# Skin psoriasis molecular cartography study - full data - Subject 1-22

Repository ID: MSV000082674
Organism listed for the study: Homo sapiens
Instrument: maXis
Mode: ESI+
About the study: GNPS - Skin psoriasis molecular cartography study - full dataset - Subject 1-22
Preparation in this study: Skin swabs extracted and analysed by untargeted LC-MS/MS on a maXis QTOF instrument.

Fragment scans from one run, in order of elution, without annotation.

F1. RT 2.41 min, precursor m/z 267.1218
109.0297 56
127.9290 23
134.8834 38
155.1453 37
161.0996 37
168.1518 5
171.0904 67
186.2384 36
187.0722 29
202.1165 32
208.9965 12
217.0829 43
231.1291 54
233.0480 24
233.1269 53
242.9070 26
249.1472 62
251.0703 40
251.1302 50
255.7793 5
264.8593 12
267.1190 100

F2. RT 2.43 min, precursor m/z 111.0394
96.0110 43
98.0318 100
99.0164 44
111.0357 63

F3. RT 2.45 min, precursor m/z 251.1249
125.0970 36
161.0264 28
170.9786 26
171.1216 27
175.0762 19
188.0087 38
191.0301 46
193.0660 40
210.0728 20
217.1416 38
233.0238 15
233.1239 25
233.1937 29
251.1282 100

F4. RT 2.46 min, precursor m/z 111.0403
87.0025 65
89.9184 20
99.0133 100
100.0338 68
111.0420 62

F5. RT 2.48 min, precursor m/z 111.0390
79.0200 93
88.0096 100
90.9468 53
97.0266 99
107.1078 12

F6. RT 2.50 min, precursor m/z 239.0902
95.0899 25
111.0839 32
127.1364 6
137.0601 16
144.0284 30
163.0745 51
169.0526 32
174.9656 9
199.1008 23
202.0683 29
203.1096 37
208.0807 34
212.0626 40
221.1171 24
239.0905 100

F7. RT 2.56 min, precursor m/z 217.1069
93.0730 10
113.0939 29
119.0714 25
121.1039 23
127.0715 8
137.0718 35
155.0689 21
173.0828 27
181.1168 32
183.1477 37
195.9438 32
204.0628 29
215.1075 6
217.1047 100

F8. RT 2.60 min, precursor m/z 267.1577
101.0576 16
133.0658 19
153.0848 14
157.0671 16
157.1477 14
159.0850 12
159.1100 12
176.0826 23
190.0232 16
193.0717 17
206.0956 12
209.1117 14
219.1104 17
223.0579 14
224.0834 16
231.1273 13
232.1296 16
232.8753 16
233.1150 13
243.0994 13
244.1047 17
249.1107 45
251.1399 13
251.1809 17
258.0903 17
265.1368 13
265.2836 13
267.1555 100

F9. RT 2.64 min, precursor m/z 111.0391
87.0036 49
88.0217 57
96.0130 68
97.0246 43
99.0137 100
105.0093 63
107.9137 25

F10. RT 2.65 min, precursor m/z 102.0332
84.9630 45
85.0269 55
88.0198 100

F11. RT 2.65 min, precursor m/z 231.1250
107.0831 53
126.0539 39
130.0853 38
141.0735 45
141.0901 46
152.9420 32
159.0899 65
163.0306 56
167.0735 35
175.0867 49
182.0705 57
197.0808 49
197.1167 55
209.0110 53
213.0076 67
213.1178 100
214.1528 46
215.1600 44
222.0316 57

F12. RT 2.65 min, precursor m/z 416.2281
123.0852 23
123.1139 41
127.9897 24
133.0955 33
142.0527 33
151.0793 36
157.0977 25
162.0750 23
167.0632 30
175.1130 30
183.0993 33
194.9433 30
202.1093 33
216.1242 71
217.0800 27
233.0784 30
235.0949 31
237.0314 24
242.1429 35
263.0571 27
267.1646 24
317.1145 35
353.2343 28
370.1289 23
375.0405 34
391.0775 27
414.0537 27
416.2255 100

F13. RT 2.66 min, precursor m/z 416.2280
81.0295 27
123.1161 26
133.0863 21
140.0648 31
159.0687 28
177.1154 24
192.0922 30
202.1103 36
216.1217 95
217.1299 31
221.1409 38
226.1502 22
229.0654 23
242.0279 21
242.1331 31
243.1240 32
245.1367 32
250.1515 24
251.0862 32
259.0678 20
263.0571 25
273.1013 25
282.1737 21
283.1463 21
349.0658 25
354.9213 25
403.2078 20
416.2271 100

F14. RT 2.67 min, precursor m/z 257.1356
85.0619 49
97.1128 28
107.0481 52
111.0771 54
113.0834 39
115.0430 43
115.0707 37
121.0623 39
125.0560 39
133.0840 41
162.0042 57
165.0880 44
177.1313 44
181.0553 30
184.8926 38
189.9737 31
194.9406 39
205.1206 43
221.1084 46
221.1491 20
223.0993 33
234.0628 32
235.0858 42
239.1295 30
241.0825 37
242.0001 47
242.1053 63
257.1385 100

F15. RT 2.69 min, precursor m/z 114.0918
95.0802 25
114.0915 100

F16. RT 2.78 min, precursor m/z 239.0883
105.0317 8
105.0684 27
127.0379 37
135.0820 33
140.9696 35
143.0805 42
163.0813 26
164.0754 24
165.0930 27
169.0423 13
179.1025 27
181.0927 33
199.1177 45
200.0923 35
217.0712 27
220.0955 36
221.1187 33
222.1204 16
223.0932 35
239.0905 100

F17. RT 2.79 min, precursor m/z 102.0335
84.9593 34
88.0223 100
88.0861 12
89.1171 29
97.0296 88

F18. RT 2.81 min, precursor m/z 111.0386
79.0147 49
99.0146 100

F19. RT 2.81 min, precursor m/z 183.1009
95.0511 33
97.9681 72
98.9611 40
101.0584 13
102.9457 32
106.9432 42
112.0141 35
118.9391 26
123.0433 49
123.0720 39
126.0651 43
127.0401 42
138.0277 39
141.9605 81
142.9973 38
143.9927 42
148.0573 45
154.9622 33
156.1399 27
159.9664 100
160.1825 15
161.9738 41
165.1186 13
167.0786 54
167.1069 64
172.0539 37
173.0828 44
183.0993 99

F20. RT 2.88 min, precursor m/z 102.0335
88.0226 96
90.5245 67
97.0269 100
99.5312 48

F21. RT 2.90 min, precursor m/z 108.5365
87.0053 25
97.5127 26
98.5126 100
99.0163 15

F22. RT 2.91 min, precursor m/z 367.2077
125.0647 55
148.8225 49
173.1323 45
189.1141 49
200.1203 47
205.1146 40
217.1443 56
218.0445 48
218.1355 62
223.0929 44
236.1407 71
238.1527 76
248.0271 40
255.0960 45
267.1513 45
277.0939 41
289.0640 50
305.6854 47
307.1469 61
321.1163 46
329.0266 56
331.1898 53
344.1615 66
349.2214 43
351.2303 45
359.2466 38
365.1854 100
367.2093 60

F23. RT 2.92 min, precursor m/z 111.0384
87.0146 16
93.0461 74
97.0285 100
99.0140 81
100.0278 87
108.0190 93
111.0419 75

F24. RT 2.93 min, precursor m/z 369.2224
93.0691 45
113.0705 49
121.0972 41
133.0976 50
135.0773 37
137.0926 37
155.1031 42
167.0733 54
171.0773 43
171.1475 47
195.1402 41
207.1417 39
209.1573 45
218.1274 45
223.1317 45
236.1366 100
236.1780 74
237.1383 53
247.0107 39
250.1355 36
279.0797 50
329.1131 42
335.1452 50
337.6647 38
349.1657 43
351.2341 40
352.1885 46
367.1777 88

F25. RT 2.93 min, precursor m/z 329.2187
105.0316 36
117.0538 31
133.0976 37
137.0949 58
139.9940 41
149.0578 38
149.0967 36
151.0791 33
155.1031 31
158.0909 35
165.0878 33
169.0887 37
175.1339 32
189.0677 33
189.0895 65
205.1203 32
219.0879 31
237.0905 44
249.0896 34
249.1649 34
251.2025 38
255.1060 36
262.1066 35
265.1439 31
275.1169 34
297.1675 31
311.0994 31
329.2167 100

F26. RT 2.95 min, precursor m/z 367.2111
93.0826 55
120.0931 43
123.0852 40
147.1129 42
169.0475 56
180.0775 47
185.1169 42
190.0449 63
195.0737 51
214.0620 56
218.1337 100
236.1421 96
237.1385 58
243.0929 39
252.1014 48
252.1645 54
258.9142 69
290.1807 45
309.1747 41
323.1825 47
327.1760 41
328.0683 62
333.2032 45
350.1212 51
351.1635 45
365.1347 43
365.2115 39
367.2085 99

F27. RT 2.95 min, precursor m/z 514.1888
111.0965 17
123.0433 17
137.0581 22
140.0459 19
163.0762 16
167.0708 18
179.0307 18
180.0962 22
181.0503 100
182.0573 32
185.0763 18
186.1245 22
193.1184 17
199.0549 32
201.0721 27
202.1023 19
267.1543 28
267.1753 22
268.1793 24
283.0425 16
283.1496 18
284.1540 19
291.0822 17
314.2745 16
320.0736 17
343.1013 30
429.0529 22
436.2020 17

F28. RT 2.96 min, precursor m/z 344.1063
99.0469 23
104.0723 20
105.0378 19
107.0460 14
121.0317 16
137.0589 14
153.1289 16
156.0728 20
157.0616 17
161.0970 20
164.0805 17
175.1156 15
179.1025 16
181.0511 100
182.0505 17
182.0919 25
183.0993 19
199.0722 17
200.0642 28
219.1439 19
221.1171 16
227.1587 16
237.0864 19
309.1572 19
309.1911 19
309.9582 21
314.1406 15
342.1547 20

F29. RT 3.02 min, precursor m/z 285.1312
93.0673 8
99.0441 11
113.0622 14
125.0249 11
139.0737 9
149.0993 10
167.1120 10
171.0618 11
175.0552 13
181.1222 9
196.0691 11
209.1173 12
214.7694 9
223.1319 10
229.0894 12
232.1415 10
233.1239 10
236.7377 14
239.1541 10
251.1249 13
258.2589 9
264.1255 8
267.1662 8
267.2004 10
269.1504 9
272.0707 13
283.1508 11
285.1333 100

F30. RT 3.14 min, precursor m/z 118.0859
98.5126 23
118.0877 100
